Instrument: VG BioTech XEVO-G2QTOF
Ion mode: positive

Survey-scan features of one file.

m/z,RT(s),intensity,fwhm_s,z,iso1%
76.022,83,7.4e1,4,-,-
164.037,184,1.1e2,3,-,-
571.044,184,5.7e1,4,-,-
163.038,184,1.3e3,4,-,-
559.611,184,2.1e2,4,2,96
330.996,184,7.2e1,2,-,-
763.119,184,2.9e2,2,1,32
378.990,184,1.3e2,3,-,-
410.036,184,5.1e1,5,-,-
145.028,185,9.1e1,4,-,-
356.106,185,4.4e1,2,-,-
559.111,185,4.8e2,4,1,42
163.037,193,2.0e2,4,-,-
762.259,289,2.4e2,1,-,-
527.184,304,9.5e1,2,-,-
509.202,304,2.5e1,4,-,-
527.184,332,9.9e1,7,-,-
509.187,333,4.6e1,18,-,-
481.189,335,3.4e1,5,-,-
529.209,352,7.4e2,3,-,-
483.200,353,7.3e2,4,-,-
511.193,353,3.2e2,4,-,-
1138.376,353,3.5e2,4,-,-
1137.335,353,1.6e2,4,-,-
1040.387,353,1.5e2,4,-,-
511.212,353,1.3e2,3,-,-
1040.418,354,5.7e1,3,-,-
610.169,356,2.1e1,3,-,-
224.165,655,2.1e2,6,-,-
147.932,687,1.7e2,8,-,-
108.903,689,4.0e1,6,-,-
149.931,714,1.5e2,6,-,-
149.932,764,1.9e2,4,-,-
113.963,799,4.0e1,8,-,-
113.963,805,4.0e1,8,-,-
118.944,861,4.2e1,18,-,-
